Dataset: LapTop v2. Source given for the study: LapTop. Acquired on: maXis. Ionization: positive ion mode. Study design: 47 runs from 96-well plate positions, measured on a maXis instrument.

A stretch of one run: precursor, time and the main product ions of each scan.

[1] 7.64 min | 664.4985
166.097 207
211.094 185
213.180 182
252.131 188
281.212 172
283.210 257
311.158 169
337.207 213
359.216 175
393.215 185
549.404 235
590.858 182
660.473 235
661.353 905
661.462 999
661.933 297
662.359 319
662.460 745

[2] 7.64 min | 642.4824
184.102 303
201.144 303
234.149 383
280.151 363
315.153 449
317.173 999
318.176 308
347.219 383
389.196 474
410.181 298
485.358 383
525.347 333
528.328 328
533.296 318
581.422 348
584.385 484
639.430 484
640.419 540

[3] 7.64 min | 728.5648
167.170 339
184.080 321
227.123 444
311.176 339
469.266 461
483.362 409
485.324 409
642.916 999
661.482 432
663.482 374
664.445 537
665.452 362
705.132 350
725.512 899
725.593 461
725.962 473
726.480 450
726.493 678

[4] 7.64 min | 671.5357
97.101 502
171.103 595
189.110 462
227.129 999
333.235 364
361.229 644
398.221 329
416.244 417
417.241 488
419.234 346
483.368 426
603.380 360
630.504 293
639.419 369
642.424 697
668.492 360
669.466 511
669.534 311

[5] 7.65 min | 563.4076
121.064 190
133.066 236
151.075 242
179.070 357
197.077 216
251.128 246
307.151 200
309.158 236
331.104 236
335.220 177
391.206 239
392.203 229
431.357 180
503.329 229
505.341 193
560.395 999
561.321 197
561.397 649

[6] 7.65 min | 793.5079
105.071 285
189.169 272
207.109 255
329.240 350
367.198 281
393.303 294
415.284 346
425.271 372
533.269 307
642.417 657
642.924 363
643.440 437
643.932 424
673.484 960
674.492 376
682.453 272
791.549 999
791.972 363

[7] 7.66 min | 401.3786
117.066 553
128.061 553
129.071 621
146.072 559
149.094 531
149.135 711
157.101 531
159.114 717
161.129 542
171.115 587
175.110 751
189.126 542
193.197 897
199.150 632
217.156 548
365.320 728
383.331 999
384.334 570

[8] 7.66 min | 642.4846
233.128 158
302.222 163
305.151 175
315.153 197
317.172 999
318.181 179
359.175 184
389.214 154
467.396 175
472.256 191
477.311 234
481.353 170
527.336 202
584.398 161
585.380 161
639.447 655
640.444 163
640.482 230

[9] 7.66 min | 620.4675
144.078 161
221.076 161
223.094 199
226.119 161
252.895 148
319.200 212
361.195 191
363.275 150
393.922 172
415.274 486
438.794 150
463.333 207
553.892 164
616.896 148
617.436 999
617.940 150
618.357 158
618.438 642

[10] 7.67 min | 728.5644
258.150 448
276.160 346
329.244 573
365.152 363
379.225 380
402.223 357
432.282 386
459.290 414
475.340 357
572.376 386
620.345 357
696.489 352
708.498 397
725.397 500
725.494 999
726.454 550
726.503 721
726.576 346

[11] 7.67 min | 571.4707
95.053 605
116.122 490
119.083 625
125.110 500
133.071 500
188.114 509
249.115 999
259.115 471
313.101 442
316.686 528
317.175 567
318.181 442
319.141 787
372.748 557
498.258 452
501.344 557
507.357 461
568.462 759

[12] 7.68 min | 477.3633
53.949 381
107.085 328
117.069 351
153.054 717
171.068 435
220.105 603
221.154 473
231.132 366
253.068 420
315.238 351
317.207 351
365.192 999
366.195 724
386.842 442
400.983 420
417.305 641
475.342 732
475.386 473

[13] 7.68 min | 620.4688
109.101 179
129.092 171
234.180 177
253.139 239
305.127 177
329.240 179
349.296 171
361.198 236
363.255 188
365.230 213
375.699 216
399.304 330
423.375 219
433.331 205
463.329 174
490.297 194
617.436 948
618.445 999

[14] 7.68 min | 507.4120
96.000 321
131.085 350
137.144 437
139.112 328
187.115 335
195.099 816
196.105 335
206.121 343
207.144 365
214.987 415
258.256 357
284.236 372
313.277 452
335.256 335
341.127 350
387.265 328
420.284 379
505.358 999

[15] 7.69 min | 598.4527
145.078 367
172.059 432
214.946 393
317.173 458
321.241 438
333.254 393
452.396 348
503.712 419
521.400 348
529.381 367
534.409 425
594.531 348
595.377 393
595.411 999
595.481 515
595.745 425
596.418 676
596.877 722

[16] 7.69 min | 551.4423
129.087 104
155.066 118
197.134 108
199.031 102
209.078 242
211.091 266
265.112 181
266.102 151
267.121 230
267.291 96
285.145 112
330.855 116
341.296 171
369.259 106
443.316 112
487.330 102
548.485 106
549.377 999

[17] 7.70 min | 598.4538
121.108 472
185.059 449
203.175 434
269.182 488
275.177 666
317.166 999
329.248 558
336.755 534
341.221 464
423.317 457
438.399 449
584.427 511
586.920 449
595.403 890
595.444 581
595.494 890
595.896 550
596.419 619

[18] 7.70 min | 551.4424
97.023 58
171.106 61
209.079 66
211.093 222
213.096 71
236.122 67
260.205 71
266.115 83
267.123 127
313.157 69
318.220 66
333.177 66
341.181 60
341.299 144
385.251 64
435.381 68
548.414 73
549.376 999

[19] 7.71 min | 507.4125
95.084 392
109.115 376
119.085 488
125.092 360
150.051 352
152.151 352
152.868 360
155.106 440
186.881 376
195.100 479
236.979 376
251.087 352
251.140 392
307.842 352
332.151 352
504.360 504
505.357 999
505.793 368

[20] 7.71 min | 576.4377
161.142 208
233.077 519
249.152 169
289.097 225
293.139 208
298.174 163
317.171 356
318.179 216
319.181 163
321.169 264
325.311 169
384.885 190
507.369 380
508.369 181
566.904 163
567.960 163
573.382 997
574.374 999

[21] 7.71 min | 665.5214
125.096 167
171.100 180
177.096 154
211.096 240
227.126 148
351.207 143
409.214 398
410.216 175
455.373 141
477.355 163
478.357 135
483.351 156
505.349 195
506.342 135
508.363 143
598.404 178
662.500 135
663.480 999

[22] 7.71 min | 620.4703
105.073 211
165.076 217
217.033 224
259.154 234
261.149 245
335.238 214
337.196 265
349.161 268
363.256 248
405.306 194
467.376 214
573.375 200
576.390 187
576.888 224
605.336 231
617.440 999
617.897 588
618.429 741

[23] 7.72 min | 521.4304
91.936 303
95.084 324
163.109 303
179.033 434
188.134 303
209.116 999
210.118 317
213.081 441
213.133 310
238.767 303
265.146 613
289.909 338
385.677 406
395.332 331
476.368 310
518.329 324
519.360 427
519.399 482

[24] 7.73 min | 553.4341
169.045 22
211.094 48
253.088 26
267.120 33
341.303 23
550.378 61
551.391 999
551.570 20

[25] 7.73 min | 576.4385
111.093 244
123.109 262
211.098 240
218.173 262
233.113 275
308.340 240
317.169 475
321.168 436
327.143 279
367.342 257
404.221 257
455.355 262
507.369 257
573.379 999
573.424 955
574.378 846
574.390 790
574.408 859

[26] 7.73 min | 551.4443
117.088 174
140.074 160
140.956 174
149.092 190
166.092 174
185.083 160
200.158 170
213.136 174
214.114 164
227.128 287
253.178 190
267.123 261
271.146 227
340.318 174
387.236 217
464.331 177
548.385 331
549.379 999

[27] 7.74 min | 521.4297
129.073 245
143.089 309
145.108 220
202.819 215
209.116 377
252.882 255
265.135 377
275.205 225
283.146 215
307.214 220
313.278 260
337.105 215
387.350 255
436.327 240
450.016 250
456.350 220
517.387 220
519.363 999

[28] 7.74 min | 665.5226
149.097 90
153.091 83
158.996 82
171.991 86
183.097 82
233.078 131
351.223 130
353.217 86
407.238 189
409.225 163
410.219 114
456.368 106
505.356 208
508.362 96
661.461 143
662.441 81
662.481 167
663.476 999

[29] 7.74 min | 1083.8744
111.086 651
179.102 674
226.958 639
240.234 639
367.216 685
434.307 604
551.379 697
589.419 778
629.421 801
633.419 731
638.619 731
639.383 604
819.510 778
1056.786 627
1068.493 720
1079.713 999
1080.752 848
1081.737 987

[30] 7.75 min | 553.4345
391.284 168
550.434 177
550.716 185
551.389 999

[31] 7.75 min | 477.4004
153.057 436
155.071 466
195.996 427
236.899 388
276.236 466
306.305 407
323.235 427
362.226 407
363.230 766
366.209 563
414.793 417
417.298 999
435.286 446
450.071 786
474.283 456
474.355 969
475.340 553
475.370 766

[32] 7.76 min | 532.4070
111.080 525
181.087 596
194.066 525
229.074 555
249.110 686
251.121 545
252.125 999
277.145 999
296.720 636
306.173 555
319.278 525
427.102 616
464.350 575
492.363 797
507.463 596
529.374 727
530.356 797
530.370 878

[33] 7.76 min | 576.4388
128.088 324
249.110 404
257.158 478
271.307 308
291.170 303
304.963 282
317.171 999
319.156 377
319.186 717
321.171 680
327.287 388
443.309 356
507.366 287
560.505 351
572.367 298
573.418 903
574.421 749
574.864 500

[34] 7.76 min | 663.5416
90.976 211
95.086 204
175.072 256
233.235 226
245.176 204
251.093 211
268.208 230
351.209 268
367.240 287
369.245 294
379.210 226
603.385 204
607.485 204
627.189 249
659.468 354
660.475 724
660.550 237
661.471 999

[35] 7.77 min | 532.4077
109.102 495
170.981 486
176.110 513
177.162 568
181.119 550
251.127 742
277.141 999
288.117 458
291.156 559
412.944 467
440.353 458
456.119 477
463.336 687
465.345 486
488.364 477
489.336 541
529.676 458
530.364 651

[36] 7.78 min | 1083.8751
158.963 298
226.955 307
333.164 264
362.925 398
440.374 246
471.765 246
530.972 259
547.373 268
586.987 242
611.378 290
621.432 242
853.576 285
985.574 333
1079.669 268
1080.552 329
1080.789 246
1081.670 454
1081.751 999

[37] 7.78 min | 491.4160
121.101 109
137.097 112
145.101 102
190.077 114
205.199 134
207.115 154
213.081 114
216.011 131
232.139 102
233.113 362
234.117 109
235.128 999
236.133 275
237.217 107
435.302 129
473.256 107
476.346 107
489.350 273

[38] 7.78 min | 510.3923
97.062 170
109.063 170
144.976 177
185.056 191
187.106 191
201.117 170
234.125 208
235.142 167
297.823 184
353.256 205
441.125 239
467.347 999
468.347 423
484.982 173
493.384 201
507.363 489
508.366 586
508.402 496

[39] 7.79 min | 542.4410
119.052 147
143.098 156
173.154 426
200.957 150
307.161 165
331.259 147
337.112 165
369.246 206
446.332 162
449.341 159
477.483 156
510.348 999
510.845 417
511.336 206
512.365 170
539.394 300
540.342 197
540.386 215

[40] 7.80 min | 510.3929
117.026 98
129.075 109
130.864 104
131.087 100
135.121 98
167.108 104
181.079 100
203.139 100
208.936 100
435.816 104
467.347 999
468.353 352
469.360 218
469.422 139
483.324 137
507.384 213
508.343 133
508.388 172

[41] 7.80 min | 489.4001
103.987 26
111.080 26
111.842 30
141.079 29
171.040 34
184.078 30
198.139 39
211.080 26
233.115 999
234.120 214
234.149 26
235.127 132
236.139 29
251.128 29
272.957 26
379.254 58
487.332 54
487.378 34

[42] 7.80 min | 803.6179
184.091 31
189.018 105
233.115 34
301.142 228
301.182 31
302.150 60
337.101 32
337.125 31
413.266 999
414.268 332
415.271 33
417.161 33
420.273 30
679.427 33
799.522 44
800.507 44
800.545 42
801.557 91

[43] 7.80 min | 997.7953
158.965 441
181.079 346
226.949 720
233.105 402
429.295 379
467.347 954
489.356 921
532.370 575
532.404 374
533.384 999
535.391 502
547.391 385
551.378 614
559.371 368
575.385 385
698.448 357
994.658 346
995.687 485

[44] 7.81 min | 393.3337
101.138 49
107.082 57
119.087 75
121.031 112
122.028 52
123.931 57
131.082 87
131.864 72
149.024 999
150.027 135
168.153 61
190.044 72
197.080 58
210.142 65
211.074 51
211.137 49
233.115 52
391.230 58

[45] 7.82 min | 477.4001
95.086 859
158.818 640
169.088 593
173.872 593
184.913 718
193.053 796
198.137 656
295.906 656
311.306 702
320.962 843
348.322 671
365.375 811
415.345 780
428.950 811
459.405 702
474.380 811
475.313 999
475.376 624

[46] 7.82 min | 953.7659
185.909 367
233.115 988
279.159 470
339.157 421
406.224 362
421.341 362
449.275 383
479.373 319
489.353 999
490.361 681
491.368 394
537.339 486
645.377 329
792.511 313
921.800 335
950.617 929
950.675 356
951.640 875

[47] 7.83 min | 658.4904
202.129 642
246.149 989
256.136 408
261.151 459
274.147 938
333.161 438
374.153 520
403.212 449
419.253 408
426.266 469
486.282 545
505.356 403
546.305 469
598.412 642
599.406 413
655.459 999
655.502 994
656.476 433

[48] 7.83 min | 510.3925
111.118 485
125.106 524
151.078 505
205.088 563
249.197 475
261.143 534
268.146 572
273.224 466
283.174 514
285.179 776
307.194 514
413.305 475
429.298 640
441.329 534
467.341 737
507.368 795
508.370 999
508.656 611

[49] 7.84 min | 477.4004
79.879 849
134.103 849
151.066 583
166.154 866
175.133 700
193.092 700
218.139 649
223.134 999
227.156 799
245.155 766
251.226 649
308.234 616
327.817 700
340.980 633
376.147 633
457.549 832
475.313 599
475.359 599

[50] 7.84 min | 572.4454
105.071 276
175.111 221
202.124 601
220.135 332
248.129 999
249.130 166
266.138 281
288.122 161
317.173 309
349.148 161
400.249 852
401.245 150
460.267 663
461.268 166
512.370 550
513.378 198
569.409 189
570.386 152

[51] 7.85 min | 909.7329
129.993 414
191.103 462
233.117 958
265.961 632
267.159 523
317.171 462
389.228 428
429.308 544
572.396 713
651.561 387
800.554 523
905.561 496
905.615 720
905.662 598
906.628 829
906.665 618
907.601 999
907.640 700

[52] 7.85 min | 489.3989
102.942 68
163.890 61
203.111 72
216.158 60
233.115 999
233.146 75
234.115 207
235.138 55
292.812 65
318.786 67
319.105 55
319.194 56
326.116 55
352.216 63
371.261 55
376.027 64
411.367 59
455.277 82

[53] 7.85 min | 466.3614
72.036 749
99.047 720
163.069 558
165.918 926
167.137 764
193.125 690
195.140 617
197.975 588
226.973 631
248.134 852
295.158 588
386.343 734
410.154 661
419.330 558
459.824 764
463.208 646
464.370 617
464.436 999

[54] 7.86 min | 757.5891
147.121 204
226.954 252
241.170 200
267.149 228
365.140 296
403.208 208
425.186 200
430.302 232
445.231 220
505.348 208
515.359 296
520.284 224
749.916 216
753.524 252
753.562 252
754.514 503
755.517 999
755.576 364

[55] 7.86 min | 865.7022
191.115 375
239.092 363
252.125 363
320.157 375
335.228 356
391.208 579
462.240 344
468.865 337
477.359 999
505.436 331
567.320 433
573.385 484
589.903 369
855.566 350
861.550 535
861.630 382
861.905 496
863.593 979

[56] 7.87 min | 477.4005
94.943 874
95.096 968
149.071 609
150.090 671
153.067 905
165.050 624
193.092 780
219.097 671
239.142 578
285.767 734
298.230 562
306.285 671
362.345 593
438.783 999
453.513 765
461.381 765
475.263 656
475.322 578

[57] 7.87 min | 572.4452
158.994 439
168.099 432
175.113 681
184.894 394
204.966 424
230.129 416
248.134 689
317.175 848
319.192 757
400.245 583
401.253 447
460.266 810
512.370 780
513.411 999
513.473 477
535.405 409
564.153 394
569.383 567

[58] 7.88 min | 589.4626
51.963 259
109.107 226
121.064 230
177.093 251
251.135 347
259.174 230
279.794 259
291.152 297
308.160 234
333.165 999
334.168 389
347.255 326
379.315 259
419.090 234
521.390 247
571.402 280
587.395 414
587.416 326

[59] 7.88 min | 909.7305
104.055 500
123.063 519
124.127 500
129.986 509
226.951 960
252.877 539
307.166 500
393.761 500
499.895 490
511.152 490
513.335 509
563.383 490
586.339 705
613.404 539
656.922 539
905.629 891
906.644 931
907.634 999

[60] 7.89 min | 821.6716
107.974 175
129.069 161
177.117 178
199.096 172
200.760 164
215.066 187
279.173 175
305.172 164
325.208 253
351.218 211
365.136 303
477.361 196
484.310 170
486.351 241
535.318 214
799.637 166
819.559 378
819.566 999

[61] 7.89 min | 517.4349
121.099 32
133.101 30
137.986 32
145.130 31
163.104 30
182.176 30
233.117 226
234.120 35
235.180 32
241.078 31
259.135 34
261.147 999
262.151 151
262.205 30
412.808 37
414.353 30
469.365 35
515.374 75

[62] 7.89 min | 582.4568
46.046 300
147.118 260
233.114 435
239.133 240
241.192 240
259.142 255
315.132 265
377.366 240
467.385 245
515.366 280
517.387 604
517.874 325
518.381 310
560.084 250
563.346 245
577.226 245
579.417 669
580.423 999

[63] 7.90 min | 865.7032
163.153 480
273.185 413
275.170 511
337.095 413
361.233 473
362.932 788
380.894 428
443.063 458
569.329 428
611.400 458
731.984 451
774.267 451
862.591 593
863.509 458
863.596 999
863.642 608
863.793 428
864.080 466

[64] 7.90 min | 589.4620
162.055 139
169.132 133
185.839 130
263.175 130
289.182 189
306.170 146
307.184 261
320.225 135
329.291 157
331.152 175
332.150 169
333.169 999
335.181 216
407.308 121
517.391 155
534.523 133
545.435 121
587.413 180

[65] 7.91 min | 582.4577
239.133 390
247.189 390
255.149 357
324.208 370
331.160 542
476.760 357
515.381 377
518.387 456
520.836 351
538.949 351
547.337 370
552.093 390
570.198 377
579.052 410
579.420 860
580.420 999
580.896 364
580.946 364

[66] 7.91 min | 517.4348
67.966 33
109.080 31
122.057 33
144.016 28
145.105 66
149.110 32
151.073 32
159.116 29
180.070 29
195.098 30
230.283 41
233.115 138
259.135 50
261.146 999
262.152 181
487.027 36
515.376 46
515.420 33

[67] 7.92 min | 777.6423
197.080 291
215.145 291
260.192 248
267.165 278
445.238 317
476.289 308
500.248 248
513.344 291
519.296 308
548.403 269
589.418 334
604.119 287
757.487 252
773.513 417
774.524 313
774.565 517
775.532 747
775.541 999

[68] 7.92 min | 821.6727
130.078 253
149.054 253
249.143 364
259.100 290
311.229 244
365.150 410
367.207 299
397.038 281
434.213 258
479.373 327
483.392 350
513.317 313
537.288 258
559.365 253
563.340 318
786.541 318
787.051 253
819.554 999

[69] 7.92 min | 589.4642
136.123 227
159.111 223
184.883 321
206.069 215
235.131 227
291.156 240
307.185 557
310.314 211
331.148 410
333.168 999
334.107 240
334.163 305
335.220 301
423.289 227
427.189 211
546.421 215
587.389 561
587.430 520

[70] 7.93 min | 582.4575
301.145 658
579.418 999
580.416 688

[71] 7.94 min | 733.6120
153.091 320
187.112 337
204.897 342
207.104 325
233.107 359
251.120 471
365.185 494
377.223 320
389.196 314
399.443 488
401.224 354
477.358 342
562.408 331
577.402 370
590.375 320
657.787 354
665.547 500
731.494 999

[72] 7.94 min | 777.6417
291.163 300
303.154 215
366.140 259
435.257 244
477.285 241
501.270 278
508.392 248
518.282 255
519.276 300
519.312 314
545.402 222
561.414 274
689.976 274
742.754 226
773.532 377
774.022 215
774.538 237
775.547 999

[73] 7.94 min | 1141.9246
303.198 710
359.224 789
399.033 749
430.928 631
589.418 946
602.443 696
618.435 683
619.476 683
620.399 657
647.469 985
650.509 999
666.511 749
1017.101 670
1073.845 736
1138.797 762
1139.721 815
1139.757 854
1139.807 710

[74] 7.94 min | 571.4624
173.152 366
214.148 185
232.139 222
311.205 250
313.190 325
315.155 999
317.168 568
372.245 202
403.231 192
427.312 195
429.273 229
493.339 205
503.363 246
510.359 253
568.371 291
568.423 719
568.899 192
569.376 503
